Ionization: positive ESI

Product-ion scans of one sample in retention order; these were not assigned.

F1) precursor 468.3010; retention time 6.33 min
89.0583 252
125.9869 102
133.0897 112
155.1039 95
177.1261 167
187.1337 109
243.9563 92
283.1790 106
316.2967 78
327.2036 82
349.1907 119
362.2205 92
371.1093 89
374.2297 89
377.2078 147
393.1938 276
401.9441 99
440.3682 92
465.2848 167
465.7873 106
465.8316 116
468.2965 999

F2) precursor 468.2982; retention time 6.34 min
85.0991 40
89.0573 45
102.0698 28
124.0835 29
127.0813 26
133.0857 111
161.0699 42
177.1152 44
178.1163 31
188.1066 47
254.1386 33
283.1737 113
296.9258 26
389.3262 28
403.1870 54
422.1951 56
452.1619 27
454.7723 33
457.3036 46
465.3052 43
466.3147 41
468.2999 999

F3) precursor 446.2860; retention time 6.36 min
113.0500 133
124.0799 89
165.0331 133
181.9641 92
250.1851 92
254.1363 113
284.1223 92
285.2225 92
293.1959 86
316.2120 89
334.0919 113
334.9544 92
411.3982 82
422.2729 137
428.3603 120
428.4749 106
430.3790 89
443.3334 476
443.7763 202
444.2989 103
444.3352 284
446.2898 999

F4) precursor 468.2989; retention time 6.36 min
81.0735 79
89.0585 161
133.0854 152
155.1041 85
188.1040 76
210.0961 76
217.0171 113
234.0671 82
237.1142 85
255.2303 79
280.0268 130
283.1740 104
289.1584 68
316.8700 73
342.1445 147
430.1563 85
457.8096 87
465.2932 135
465.3179 124
465.3881 96
466.2894 121
468.2961 999

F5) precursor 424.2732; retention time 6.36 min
80.0534 59
82.9406 62
87.0514 57
89.0561 100
102.0679 74
127.1483 51
133.0893 85
157.1072 57
161.1292 83
174.1002 42
188.0978 89
199.1233 62
217.1653 32
237.8765 47
259.1396 36
305.1076 34
310.1700 42
353.0173 42
394.1280 42
400.2516 51
405.2491 93
424.2737 999

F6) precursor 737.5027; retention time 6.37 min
87.0424 14
89.0599 9
131.0722 10
157.0659 9
214.0992 9
307.2479 8
355.1785 9
373.3567 14
471.8445 8
502.2446 9
578.2748 8
645.4694 14
650.9209 8
655.4940 8
699.4195 8
716.3948 13
733.5338 14
734.4297 15
734.9363 13
735.4035 9
735.4719 10
737.5031 999

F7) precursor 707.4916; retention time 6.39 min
79.0500 15
117.0912 17
133.0542 19
133.0858 32
237.0632 17
246.0850 22
281.0262 16
335.0551 19
335.1779 16
424.9883 18
459.2946 17
502.2877 16
528.3194 21
640.1902 16
644.0145 19
669.3520 22
671.4915 16
674.8389 21
686.3394 23
704.0808 16
704.5308 25
707.4916 999

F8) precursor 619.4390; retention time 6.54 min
243.9409 16
245.9369 50
246.9225 31
247.9359 34
248.9792 17
267.9416 21
269.9353 19
287.9461 20
289.9462 23
290.9281 23
309.9507 18
331.9554 23
351.9605 20
393.9686 33
413.9772 21
415.9723 19
455.9892 23
475.9932 41
477.9875 30
540.0088 83
558.0155 24
619.4395 999

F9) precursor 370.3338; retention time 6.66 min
88.0772 182
95.0861 19
106.0861 654
143.0732 24
152.9725 20
193.9842 22
195.1235 22
205.0028 22
219.1737 19
229.9105 22
253.0539 20
269.1561 23
307.9948 23
309.2848 80
310.2774 27
310.3066 19
348.9205 26
349.2143 26
352.3251 45
353.3261 36
358.0243 47
370.3318 999

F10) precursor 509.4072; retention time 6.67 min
89.0585 616
99.1177 136
113.1349 201
124.0809 69
133.0843 999
177.1136 468
183.2097 309
195.1086 112
221.1327 96
227.2383 122
239.1574 81
262.1266 77
271.2643 77
283.1693 181
283.2556 90
315.2966 159
327.2026 769
327.3567 73
328.2073 163
465.3593 114
500.3623 98
509.4073 641

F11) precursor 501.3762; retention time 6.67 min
85.0968 74
97.1010 39
109.1002 49
133.0839 121
139.1103 41
173.1234 41
177.1103 82
188.1028 42
257.9551 42
283.1707 68
283.2007 68
298.1558 42
318.1975 42
389.3159 46
413.1049 56
437.2411 50
443.3340 52
459.3033 50
466.3879 87
487.7841 53
499.3585 67
501.3785 999

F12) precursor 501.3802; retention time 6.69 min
87.0409 60
89.0586 126
99.1191 56
128.1497 54
133.0852 83
143.0880 53
144.0766 56
177.1112 81
184.1194 62
195.1060 53
221.1375 66
239.1509 60
250.9491 62
283.1755 235
294.7206 56
325.2013 53
326.1069 73
414.1661 53
460.3026 54
465.3848 131
499.3513 116
501.3749 999

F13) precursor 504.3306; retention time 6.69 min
89.0587 157
133.0873 93
161.1300 61
173.1061 85
175.0949 59
177.1140 65
184.1226 65
189.0372 77
221.1423 59
235.1676 61
257.2489 103
263.1970 61
272.2029 65
425.1908 65
443.3285 65
481.2636 101
501.3387 260
501.3790 999
501.8096 79
502.3362 196
502.3823 311
504.3306 733

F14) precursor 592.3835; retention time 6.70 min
89.0557 64
91.0745 49
111.1192 49
117.0922 49
133.0845 175
147.0000 52
178.1144 52
213.2234 67
280.7317 50
305.1714 50
332.9317 54
345.2777 55
352.2486 50
413.3676 50
426.2553 54
543.6332 79
573.6786 57
589.4279 984
589.8807 82
590.3575 50
590.4290 349
592.3791 999

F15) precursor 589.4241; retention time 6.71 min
133.0843 131
144.0754 62
191.1361 44
199.1253 44
265.1677 59
272.1825 54
283.1725 71
327.1976 44
342.7708 47
363.2499 47
395.3379 44
409.3525 133
410.3561 51
437.2607 54
479.8058 47
545.3547 44
547.3499 62
553.4269 163
554.4346 53
586.0525 45
587.4258 51
589.4325 999

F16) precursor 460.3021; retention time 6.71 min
89.0587 235
154.1607 51
177.1116 71
191.1337 51
211.1718 51
215.1454 55
221.1372 66
232.1314 53
241.2078 58
288.0089 97
352.2041 75
371.2307 53
399.3029 55
405.2785 53
440.3534 86
445.3476 58
455.9490 60
457.3176 188
457.3526 999
458.2992 166
458.3473 483
460.2985 975

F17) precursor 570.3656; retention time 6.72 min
85.1022 124
89.0591 158
99.1143 77
133.0867 154
155.0932 64
177.1114 349
202.9544 73
257.2513 90
283.1733 154
309.2083 64
315.2777 125
352.2573 63
371.2250 272
372.2468 68
509.4042 90
547.8451 61
553.4410 303
554.4336 143
555.0637 64
559.3770 141
567.3727 102
570.3655 999

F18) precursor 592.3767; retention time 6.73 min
89.0576 177
133.0873 112
134.0933 38
171.1187 39
175.0957 37
177.1128 77
243.1567 80
262.0537 45
298.1745 51
327.1960 46
352.7470 38
371.2368 37
397.2618 38
413.3719 61
432.3888 46
555.4576 42
581.3823 58
582.3941 47
589.4261 694
589.8882 51
590.4301 341
592.3781 999

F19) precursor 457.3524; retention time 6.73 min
106.0883 45
120.0748 41
133.0905 31
151.1106 66
159.0777 29
159.1174 29
164.0324 41
177.1110 67
247.1875 43
256.1614 52
279.2078 55
288.0734 32
301.2698 31
358.1595 34
365.2203 71
365.6838 48
391.2166 35
393.2192 31
427.8141 49
437.2328 50
439.3462 41
457.3505 999

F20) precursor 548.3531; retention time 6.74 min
87.0584 25
89.0531 29
97.1015 25
127.1459 26
133.0849 182
227.2372 43
228.1444 30
231.0612 30
235.2009 27
301.2299 24
333.1466 27
333.3122 32
377.2132 30
452.9299 26
485.0721 27
523.7993 32
537.8644 30
544.9854 29
545.4006 462
545.8588 105
546.4067 251
548.3549 999

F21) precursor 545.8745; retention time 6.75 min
89.0554 428
90.0622 571
133.0875 841
177.1087 762
178.1139 444
185.9504 476
195.1195 999
232.1346 555
235.1527 524
252.1665 524
254.1546 841
277.0520 492
290.2262 476
307.1022 444
345.2417 920
377.2114 682
393.2376 730
413.2863 428
512.2419 492
529.9781 492
537.8680 634
545.8691 825

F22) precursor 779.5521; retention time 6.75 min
141.1626 38
175.1104 41
274.9146 35
283.0278 40
301.0135 52
329.2994 35
416.2923 38
577.2547 44
647.3312 52
663.4622 41
690.4454 48
693.4322 46
699.2401 40
708.4967 57
721.3041 59
739.4343 44
775.4865 138
776.5017 46
776.5903 59
777.4042 51
777.5554 63
779.5499 999

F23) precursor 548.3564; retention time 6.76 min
85.0962 33
89.0577 80
133.0888 116
166.0988 28
177.1141 43
189.0584 26
271.2624 66
301.2101 62
377.2186 30
449.3202 29
457.3298 27
503.4846 30
523.8323 32
524.0878 28
525.2813 31
537.3591 42
545.0025 30
545.4030 434
545.8737 73
546.3735 141
546.4068 225
548.3539 999

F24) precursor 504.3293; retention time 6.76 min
89.0600 53
123.1227 47
133.0853 75
144.0743 65
177.1135 116
188.1029 155
199.1130 47
214.2317 53
221.1306 47
232.1337 65
239.1680 49
271.2640 49
333.1818 49
420.2475 51
441.2608 62
479.9422 64
493.3244 65
501.2601 51
501.3242 158
501.3756 622
502.3741 275
504.3251 999

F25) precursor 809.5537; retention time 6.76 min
89.0616 35
140.0932 30
161.1234 39
198.1454 29
205.1221 27
279.2316 22
311.2373 30
323.1824 24
348.2716 22
349.2695 28
485.3501 26
566.8903 24
581.2854 29
600.8666 24
633.4180 27
715.4468 29
733.1171 30
769.9391 37
805.5369 25
805.9576 22
807.3684 22
809.5612 999

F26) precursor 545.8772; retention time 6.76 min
89.0587 933
103.0731 555
113.1393 599
121.0974 577
163.0274 488
207.0143 644
232.1382 577
251.0821 955
261.1582 733
272.1994 599
327.2088 999
350.6629 488
353.2222 555
354.2248 488
378.2525 533
446.2541 644
494.5242 622
495.0018 666
509.3987 866
513.3896 533
520.1973 533
543.3873 555

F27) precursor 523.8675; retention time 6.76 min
89.0591 532
99.1153 306
133.0844 407
144.0778 161
177.1103 276
178.1519 156
195.1085 201
221.1400 397
250.1897 166
260.0609 135
301.2226 135
305.1830 216
319.2393 156
327.1949 135
380.2202 231
484.0781 161
506.5918 146
509.4044 999
510.3899 231
514.3741 141
515.3461 141
521.3279 226

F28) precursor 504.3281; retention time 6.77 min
83.0814 57
89.0554 80
102.0671 46
124.0807 24
133.0843 127
169.1949 24
174.9034 23
177.1130 66
210.1112 23
215.0756 24
301.2184 56
327.2191 33
333.1882 33
349.1960 27
380.7295 24
407.2239 27
493.3368 41
493.8297 43
501.3769 349
502.3503 138
502.3828 220
504.3271 999

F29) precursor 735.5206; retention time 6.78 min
99.1149 28
166.9914 32
215.1312 29
258.1503 29
263.0688 35
277.2100 28
284.8679 34
420.8805 40
559.3132 30
574.4666 29
718.3401 33
725.9405 32
731.4442 56
731.4883 30
731.9871 65
732.4482 34
732.4814 42
732.5517 36
732.9575 47
733.4037 39
733.5259 51
735.5228 999

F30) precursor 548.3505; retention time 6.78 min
87.0414 33
89.0575 81
103.0734 37
133.0660 34
133.0873 39
155.0992 38
169.0840 43
177.1098 43
183.8378 31
210.1184 80
243.1513 49
244.1712 34
302.2793 42
389.2098 70
393.7360 37
524.3144 33
537.8659 31
545.3438 146
545.4017 311
546.3262 62
546.3939 255
548.3552 999

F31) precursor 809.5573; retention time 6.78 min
128.1533 28
133.0886 27
184.0775 34
305.1542 32
324.0919 32
325.1599 30
365.2200 41
374.2892 32
377.0895 41
377.1885 33
454.1267 34
518.2801 30
534.3007 27
546.8403 45
568.3282 32
717.3852 33
753.5207 41
765.4315 36
805.5232 28
805.6095 45
807.9504 33
809.5590 999

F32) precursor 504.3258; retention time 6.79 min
85.0997 41
89.0581 77
90.0648 37
99.1158 38
111.0731 33
113.1314 51
133.0874 83
177.1158 72
209.0461 33
308.2255 52
327.1930 32
367.7519 29
372.2287 29
447.3326 29
493.3416 76
501.3309 141
501.3780 381
501.8069 42
501.8377 38
502.3419 80
502.3788 140
504.3265 999

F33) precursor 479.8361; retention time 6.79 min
87.0453 267
90.0608 297
99.1114 287
133.0884 752
170.1989 277
177.1087 346
184.1140 386
193.0099 277
213.2200 415
243.1855 277
257.1398 267
261.1517 317
262.0960 346
279.1866 366
283.1744 870
286.7151 317
301.2166 594
322.1307 267
345.2345 336
367.2774 297
443.3892 326
465.3763 999

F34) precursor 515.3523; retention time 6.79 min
85.0652 74
85.1051 111
122.0631 77
127.1495 92
131.0686 92
133.0854 182
166.0941 102
207.0575 80
210.1184 179
321.1161 99
359.1906 120
361.2173 117
395.2202 80
396.1844 136
451.7007 99
452.7675 92
490.3010 170
490.7505 89
508.3558 86
512.3253 142
513.3848 114
515.3595 999

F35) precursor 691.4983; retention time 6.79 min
83.0932 34
87.0442 60
133.0835 53
177.1139 64
280.9385 56
331.2120 33
346.2285 37
371.7006 40
373.2398 43
487.0800 41
536.3436 39
558.4170 37
664.3513 52
673.4084 41
683.9459 43
684.7344 34
687.4247 37
687.9445 183
688.4395 115
688.9461 41
689.4976 67
691.4991 999

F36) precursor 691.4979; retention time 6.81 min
83.0887 27
133.0715 26
184.0750 29
281.1816 34
323.2713 28
337.1950 26
344.9573 30
375.1698 44
377.1545 35
463.3463 31
505.3122 27
592.8888 26
656.3715 26
656.6392 27
674.4014 30
687.8683 27
687.9567 87
688.4412 213
688.9269 105
689.3965 57
689.4789 62
691.4952 999

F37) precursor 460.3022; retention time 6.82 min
85.1085 37
87.0424 29
87.0852 28
89.0585 78
133.0845 130
151.0853 26
167.0545 39
177.1118 40
219.1117 42
221.1402 41
223.0654 73
225.0447 33
272.1692 33
277.1855 29
299.0677 73
323.2347 45
427.3424 27
457.2915 56
457.3501 226
458.2840 31
458.3500 76
460.3032 999

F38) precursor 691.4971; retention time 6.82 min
113.1311 28
133.0848 64
203.1080 40
221.1369 28
231.1515 27
254.1043 27
269.1183 29
325.1859 29
349.7576 33
383.3473 29
483.7330 32
518.3827 42
621.4036 38
643.4077 32
665.4024 32
672.4225 70
685.9362 31
687.9371 243
688.4349 109
688.7270 38
688.9531 102
691.4946 999

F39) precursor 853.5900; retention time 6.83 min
99.0811 19
139.0766 23
173.1161 22
197.1803 22
217.0377 19
247.1680 20
429.2610 20
467.3817 19
552.7906 22
599.3743 19
612.8962 22
627.1849 19
701.3274 20
764.9329 22
817.1082 21
831.4283 24
833.5108 25
849.6143 33
850.2005 24
851.6782 23
852.0482 21
853.5824 999

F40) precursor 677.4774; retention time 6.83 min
86.1026 21
89.0577 28
105.0873 19
153.1296 21
171.1364 19
257.1891 21
265.1674 19
299.0330 19
307.2707 24
411.2222 25
481.3027 20
486.3288 20
547.3487 25
608.1085 21
619.7509 21
643.9183 44
670.4260 26
673.9767 25
674.4293 22
675.3837 33
675.4670 52
677.4819 999

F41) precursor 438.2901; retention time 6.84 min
89.0568 117
99.1140 63
123.1128 75
133.0848 298
144.9826 51
171.1054 72
184.2162 66
201.1609 84
205.0862 87
239.1567 72
246.9312 60
247.0989 126
305.1225 60
332.9077 90
360.2097 111
370.8968 87
403.1278 57
403.3297 57
415.1655 54
416.1886 63
422.0415 60
438.2854 999

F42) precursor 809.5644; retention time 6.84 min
131.0975 12
184.0646 13
201.1103 11
225.1123 14
263.2380 14
265.1658 17
320.2225 16
323.1025 11
364.2799 11
598.1068 16
618.4003 14
643.9975 12
658.4038 11
660.5394 15
673.4504 14
739.7794 13
747.2853 12
775.1249 15
805.5208 13
805.5971 19
806.6038 18
809.5612 999

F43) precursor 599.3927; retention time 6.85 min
85.1012 62
89.0597 169
99.1125 62
133.0842 75
175.1104 68
177.1143 195
184.1208 107
283.2507 64
367.2390 74
374.2675 71
426.7875 77
437.2646 66
441.3308 83
519.8389 79
526.8450 66
588.3769 75
596.3718 135
596.6874 64
596.9023 101
596.9375 85
597.4158 163
599.3857 999

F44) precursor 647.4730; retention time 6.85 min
89.0595 53
109.0734 27
147.0693 38
166.0849 35
221.1298 26
366.2986 33
542.3434 29
559.1905 29
574.9125 34
599.9926 30
607.3719 27
611.8337 45
639.4068 45
642.8157 39
643.9139 331
644.0127 80
644.4155 142
644.9210 66
645.0684 30
645.4069 55
645.4380 54
647.4705 999

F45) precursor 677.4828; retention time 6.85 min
97.1013 28
112.1230 35
119.0903 42
124.1261 28
141.1636 36
189.0473 29
213.1104 35
215.1264 29
268.2134 35
315.2892 35
359.2034 38
493.3531 29
621.3838 33
627.3093 35
636.4076 59
641.3596 29
643.4189 34
644.9458 35
673.5347 28
674.5276 53
675.2737 37
677.4814 999

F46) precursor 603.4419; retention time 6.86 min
157.0843 43
175.0864 39
177.1124 37
284.2683 37
285.2844 39
301.2255 64
323.2361 42
347.1761 36
403.2389 45
407.1972 37
517.2996 51
518.7971 48
569.3143 58
599.8851 261
600.3918 280
600.7213 46
600.8964 89
601.2303 45
601.3881 54
601.4318 97
601.9396 45
603.4457 999

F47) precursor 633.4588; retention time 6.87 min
81.0704 22
186.1950 26
189.1613 23
244.1659 19
261.0089 22
263.2377 25
277.1773 19
286.7155 28
372.7908 21
379.3226 19
397.2480 23
521.2980 19
563.1724 30
567.2612 26
577.2494 26
599.3868 19
607.3680 25
625.4048 24
629.8893 36
630.4034 27
631.4249 40
633.4531 999

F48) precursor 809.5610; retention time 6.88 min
89.0607 14
131.1078 12
135.0430 17
150.1055 13
153.0914 15
278.1784 12
283.1670 12
303.1635 11
306.1905 11
314.9029 11
325.2813 11
355.2750 11
370.2478 13
399.3333 11
405.1723 11
539.3872 15
610.2212 11
701.0626 11
805.5136 23
805.6172 50
807.5549 23
809.5604 999

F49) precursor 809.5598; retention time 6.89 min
89.0557 13
227.0514 12
262.1655 15
332.9443 16
470.0129 13
483.0542 12
532.8950 12
555.8601 13
565.3032 13
670.8094 12
733.2913 18
757.0836 13
789.5660 13
791.0256 12
805.4793 24
805.5852 34
806.5362 15
806.5713 23
807.0376 12
807.4769 18
807.5260 20
809.5600 999

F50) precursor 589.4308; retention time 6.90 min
85.1016 37
89.0597 45
133.0918 20
162.0849 31
169.1932 21
241.9480 21
286.7195 36
315.2811 22
323.2376 21
327.2845 23
333.0022 22
333.1836 30
391.3017 22
505.2041 24
555.3642 26
555.8633 33
563.6314 24
563.8472 21
586.0448 37
586.3719 29
587.3420 28
589.4315 999

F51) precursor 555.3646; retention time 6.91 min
85.1020 107
87.1067 47
133.0870 58
153.1014 47
167.0945 42
175.0983 43
177.1137 114
221.1382 60
235.1665 52
261.1471 46
312.2491 47
315.2829 69
374.2644 65
467.3098 47
523.3534 83
530.8301 49
537.4123 101
538.4040 46
552.8785 114
553.3862 131
553.8421 56
555.3629 999

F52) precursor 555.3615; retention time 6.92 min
83.0877 34
113.1291 34
133.0858 34
169.1845 33
177.1104 58
188.1446 32
221.1410 53
222.1427 33
283.1806 31
286.2693 34
315.2876 34
316.2888 46
323.1499 44
369.2422 35
525.2953 40
526.3447 54
536.7522 31
539.3056 48
552.8858 45
553.3586 68
553.8380 67
555.3600 999

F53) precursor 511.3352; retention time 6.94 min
89.0600 44
113.1331 34
133.0835 162
164.1035 44
177.1090 60
178.1194 45
219.0298 33
221.1633 46
227.2559 44
249.1722 33
258.2057 53
280.1690 34
287.1553 31
333.1891 49
373.7166 58
393.2679 34
400.2861 33
416.7697 46
458.6585 33
481.2616 44
509.3287 87
511.3349 999

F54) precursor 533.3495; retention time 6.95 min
89.0585 135
133.0870 101
134.0876 50
151.0997 44
164.1031 46
169.1905 47
181.1049 46
188.1037 69
199.1265 41
232.1273 65
309.2709 51
333.1860 51
419.2263 44
431.2577 51
495.2793 67
495.3466 72
508.8268 44
530.8683 125
531.0006 61
531.3619 143
531.4246 46
533.3458 999

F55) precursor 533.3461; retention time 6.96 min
87.0457 45
87.0680 51
89.0598 48
90.0579 35
99.1131 51
101.0929 38
133.0841 75
177.1146 66
223.1291 44
251.1579 47
308.2272 39
309.2774 36
333.1904 43
435.2099 36
497.3836 53
523.3582 38
530.8702 43
531.3321 66
531.3696 143
531.7037 40
531.8175 53
533.3486 999

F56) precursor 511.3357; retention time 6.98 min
89.0589 141
103.0750 92
133.0829 87
155.0941 42
175.1357 52
183.2151 66
210.1187 40
221.1483 53
242.1848 40
246.1529 66
255.2294 39
258.0252 43
285.9308 39
307.1051 36
330.2428 56
373.3239 43
391.2014 38
500.3426 49
508.8316 72
509.3114 120
509.3953 55
511.3351 999

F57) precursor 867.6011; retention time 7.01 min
89.0611 17
125.1002 18
178.1199 21
262.9048 18
530.8394 23
607.4236 17
639.3469 17
641.4055 18
643.9361 19
671.4120 18
780.3871 16
844.8650 19
853.1985 18
861.4936 24
863.5803 44
863.6270 18
864.1240 21
864.5024 22
864.5674 32
865.1882 17
865.5687 23
867.6040 999

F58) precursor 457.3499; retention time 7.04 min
85.1035 16
89.0609 26
123.1062 15
135.1078 14
138.0598 16
166.0920 18
223.0007 15
233.1266 15
237.1736 20
239.1922 20
273.1818 19
275.2011 16
325.2698 15
379.3264 15
385.4026 22
396.1597 15
397.3394 15
401.3298 15
425.3514 23
455.2800 36
455.3463 28
457.3495 999

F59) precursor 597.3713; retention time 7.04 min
89.0618 97
111.1167 44
133.0842 149
184.0386 42
238.1305 53
243.1526 46
265.2523 50
286.2108 44
301.2023 52
309.2811 238
310.2737 49
315.2845 42
340.2097 68
367.2546 56
381.2521 80
433.2457 42
580.9039 48
582.3323 45
586.3664 40
594.3422 92
594.8697 60
597.3747 999

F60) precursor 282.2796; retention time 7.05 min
85.0987 162
95.0793 57
97.1013 160
114.0916 116
123.1177 57
125.1303 80
128.1058 54
133.0810 70
135.1178 70
137.0932 59
149.1323 129
153.1259 54
153.1649 54
168.0711 85
191.1819 54
199.2221 54
212.9498 57
245.0777 88
248.2409 59
265.2379 62
266.2587 57
282.2811 999

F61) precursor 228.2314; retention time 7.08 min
81.0695 38
84.0810 50
90.9770 37
97.1015 97
163.1129 45
203.0966 32
204.1199 40
225.0650 28
228.2334 999

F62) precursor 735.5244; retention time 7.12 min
131.1075 12
165.0841 12
176.1043 12
212.1308 21
213.1689 17
310.3142 17
311.9518 15
325.2726 14
356.7905 16
412.3630 18
463.2559 12
505.6772 20
549.4838 15
590.7645 14
679.4016 23
679.9305 17
716.5497 17
717.5018 13
731.4870 31
732.4968 15
733.5134 18
735.5226 999

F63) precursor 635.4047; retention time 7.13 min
83.0855 42
97.0995 43
166.0824 46
177.1126 108
197.2275 53
283.2648 243
286.2121 41
304.2628 38
309.2843 66
318.2087 39
333.1825 42
452.8008 37
507.7189 39
521.3250 37
551.4558 42
570.7907 42
611.3132 47
632.3752 90
632.9333 52
633.2294 37
633.4532 999
635.4016 848
